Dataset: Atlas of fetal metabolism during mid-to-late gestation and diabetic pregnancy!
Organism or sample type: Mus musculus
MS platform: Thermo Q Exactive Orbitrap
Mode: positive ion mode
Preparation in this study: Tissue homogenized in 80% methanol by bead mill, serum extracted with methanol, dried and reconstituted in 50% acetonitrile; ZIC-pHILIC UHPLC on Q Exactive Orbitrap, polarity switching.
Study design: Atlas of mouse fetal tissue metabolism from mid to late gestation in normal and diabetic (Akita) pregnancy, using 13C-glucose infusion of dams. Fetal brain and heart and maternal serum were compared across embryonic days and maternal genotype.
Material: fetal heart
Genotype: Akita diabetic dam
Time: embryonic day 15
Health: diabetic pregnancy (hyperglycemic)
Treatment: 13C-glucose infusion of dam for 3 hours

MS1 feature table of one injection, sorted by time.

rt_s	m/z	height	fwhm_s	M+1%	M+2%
673	171.0883	5.2e3	43	-	-
673	274.2736	3.9e3	39	-	-
677	354.0354	1.7e4	192	-	-
677	319.8980	6.7e3	53	-	-
677	191.1642	4.0e3	53	-	-
677	170.0927	3.8e3	25	-	-
680	223.9542	1.5e4	67	-	-
680	446.0835	1.1e4	14	-	-
680	371.0134	8.4e3	21	-	-
680	112.0509	5.1e3	118	-	-
680	428.2752	4.9e3	36	-	-
684	142.9481	1.4e5	77	-	-
684	257.1532	8.5e4	165	8	-
684	424.1014	3.7e4	21	-	-
684	183.1103	3.3e4	21	-	-
684	284.1965	2.7e4	147	-	-
684	372.2157	2.2e4	21	-	-
684	201.9727	1.5e4	77	-	-
684	205.0925	1.3e4	21	-	-
684	180.9040	1.1e4	81	-	-
684	238.8984	8.5e3	63	-	-
684	281.0869	7.7e3	21	-	-
684	162.1256	6.5e3	21	-	-
684	244.0332	5.2e3	46	-	-
684	340.8836	4.2e3	21	-	-
684	205.1184	4.0e3	18	-	-
688	137.0709	1.0e5	28	8	-
688	220.9251	3.1e4	74	-	-
688	239.9320	2.0e4	67	-	-
688	242.9991	1.1e4	63	-	-
688	212.0745	9.3e3	57	-	-
688	356.0053	6.4e3	57	-	-
688	215.0763	5.8e3	53	-	-
688	143.0485	5.5e3	39	-	-
688	389.0449	5.2e3	35	-	-
691	164.9300	5.4e4	70	-	-
691	217.9500	4.3e4	77	-	-
691	242.9067	1.0e4	64	-	-
691	193.0018	4.8e3	43	-	-
691	272.2581	4.4e3	25	-	-
691	159.1240	3.9e3	25	-	-
691	244.2268	3.6e3	14	-	-
695	358.0294	1.4e4	21	-	-
695	222.9207	8.8e3	53	-	-
695	203.1504	7.5e3	18	-	-
695	376.0171	4.4e3	43	-	-
698	203.9557	2.5e4	60	-	-
698	202.0685	8.3e3	46	-	-
698	370.0000	7.0e3	64	-	-
698	179.0104	5.5e3	42	-	-
698	226.9361	4.6e3	29	-	-
698	432.8871	4.4e3	36	-	-
698	236.8986	4.4e3	39	-	-
698	370.9815	4.4e3	25	-	-
698	240.9978	4.2e3	28	-	-
698	198.0074	4.1e3	29	-	-
698	255.2317	4.1e3	28	-	-
702	251.1598	2.1e5	28	16	6
702	598.0674	7.4e4	21	22	10
702	603.0233	3.3e4	21	23	-
702	257.1798	2.7e4	28	-	-
702	405.0089	1.6e4	18	-	-
702	255.0973	1.1e4	35	-	-
702	625.0053	9.4e3	14	-	-
702	186.9118	9.2e3	53	-	-
702	422.0354	8.0e3	14	-	-
702	254.1696	7.6e3	21	-	-
702	274.9937	6.5e3	46	-	-
702	346.9813	6.4e3	39	-	-
702	340.9138	4.2e3	42	-	-
705	304.9366	8.9e3	57	-	-
705	268.8931	5.9e3	39	-	-
705	239.9639	5.8e3	46	-	-
705	233.1493	5.6e3	14	-	-
705	167.1067	5.1e3	42	-	-
705	206.1024	5.0e3	25	-	-
709	209.0688	2.9e4	63	-	-
709	212.1793	1.2e4	14	-	-
709	274.0567	1.1e4	67	-	-
709	545.9802	9.9e3	21	-	-
709	375.9374	6.6e3	64	-	-
709	218.8953	6.6e3	57	-	-
709	183.9747	6.4e3	53	-	-
709	184.9201	6.2e3	57	-	-
709	277.0946	5.9e3	60	-	-
709	351.9368	5.7e3	39	-	-
709	274.1758	5.5e3	25	-	-
709	203.0526	5.0e3	28	-	-
709	194.0981	4.7e3	28	-	-
709	212.9856	4.6e3	42	-	-
712	523.9976	3.9e4	35	14	-
712	369.1237	9.3e3	17	-	-
712	78.9563	5.8e3	42	-	-
712	260.1716	5.5e3	17	-	-
712	563.9769	5.3e3	14	-	-
712	230.1747	4.9e3	66	-	-
716	347.1420	6.7e4	24	12	-
716	84.0810	2.0e4	14	-	-
716	487.2130	1.8e4	24	-	-
716	268.1630	1.0e4	21	-	-
716	178.9030	6.7e3	64	-	-
716	396.9156	5.9e3	49	-	-
716	251.9778	5.4e3	60	-	-
716	154.0862	4.2e3	46	-	-
716	240.1705	4.0e3	25	-	-
719	147.0918	7.3e4	21	-	-
719	147.1308	7.1e4	10	-	-
719	147.1585	1.7e4	34	-	-
719	346.0447	1.1e4	27	-	-
719	204.1343	1.1e4	21	-	-
719	173.1285	8.0e3	295	-	-
719	333.1685	6.8e3	24	-	-
719	195.0651	5.9e3	42	-	-
723	212.0598	6.0e4	31	-	-
723	231.0691	4.6e4	37	-	-
723	146.9710	8.2e3	24	-	-
723	247.1781	8.0e3	24	-	-
723	251.0543	8.0e3	55	-	-
723	431.0113	7.0e3	27	-	-
723	445.1646	7.0e3	69	-	-
723	462.1458	6.9e3	111	-	-
723	315.0384	6.3e3	24	-	-
723	617.1784	6.2e3	51	-	-
723	242.1576	6.1e3	103	-	-
723	330.2019	5.2e3	28	-	-
726	185.0686	1.0e5	24	-	-
726	315.1999	9.0e4	17	11	-
726	267.1126	8.2e4	30	12	-
726	226.0861	7.6e4	27	10	-
726	191.1026	7.2e4	24	-	-
726	146.1651	6.4e4	501	8	-
726	212.1056	6.0e4	163	-	-
726	289.0532	5.9e4	27	-	-
726	331.1647	5.8e4	17	-	-
726	209.0747	5.7e4	30	-	-
726	337.1818	5.6e4	20	-	-
726	359.1638	5.4e4	20	-	-
726	266.0785	5.3e4	34	-	-
726	267.0713	5.3e4	27	-	-
726	84.0814	5.2e4	20	-	-
726	251.1349	4.5e4	30	-	-
726	320.2177	4.3e4	34	18	-
726	129.1023	4.1e4	24	-	-
726	210.1086	3.8e4	27	-	-
726	207.0508	3.3e4	27	-	-
726	353.1469	3.1e4	20	-	-
726	402.1640	2.9e4	24	-	-
726	413.1642	2.8e4	17	-	-
726	363.0461	2.6e4	30	-	-
726	212.1147	2.3e4	27	-	-
726	311.0352	2.2e4	34	-	-
726	207.0919	2.2e4	27	-	-
726	477.2702	1.9e4	13	-	-
726	317.2180	1.9e4	24	-	-
726	212.1085	1.9e4	132	-	-
726	435.1591	1.9e4	17	-	-
726	380.1821	1.9e4	17	-	-
726	285.0690	1.6e4	30	-	-
726	345.0484	1.6e4	24	-	-
726	429.1422	1.5e4	13	-	-
726	229.1543	1.4e4	34	-	-
726	340.1897	1.4e4	17	-	-
726	289.0410	1.4e4	30	-	-
726	393.1392	1.4e4	20	-	-
726	225.0899	1.3e4	20	-	-
726	423.1825	1.3e4	27	-	-
726	229.0739	1.2e4	24	-	-
726	457.1405	1.1e4	17	-	-
726	247.0430	1.1e4	30	-	-
726	396.1470	1.0e4	27	-	-
726	112.0760	1.0e4	44	-	-
726	385.0283	9.6e3	27	-	-
726	211.0723	9.0e3	27	-	-
726	500.1407	8.8e3	14	-	-
726	365.0351	7.7e3	17	-	-
726	273.0684	7.1e3	17	-	-
726	382.2000	6.5e3	69	-	-
726	215.1024	6.3e3	245	-	-
726	160.1080	6.2e3	174	-	-
726	225.1958	6.2e3	111	-	-
726	139.1229	5.9e3	98	-	-
726	363.1161	5.5e3	17	-	-
730	148.1099	1.1e5	24	-	-
730	147.1079	9.2e4	24	-	-
730	147.1048	4.2e4	20	-	-
730	212.1310	4.2e4	31	-	-
730	315.1874	4.0e4	20	-	-
730	225.0521	3.9e4	30	-	-
730	147.1368	3.5e4	17	-	-
730	174.1237	2.4e4	20	-	-
730	337.1694	2.2e4	20	-	-
730	267.0587	2.2e4	31	-	-
730	249.0670	2.0e4	37	-	-
730	212.0730	1.9e4	27	-	-
730	212.0509	1.9e4	48	-	-
730	324.0626	1.8e4	27	-	-
730	212.1364	1.7e4	41	-	-
730	369.0559	1.7e4	27	-	-
730	173.1093	1.6e4	27	-	-
730	291.0236	1.5e4	37	-	-
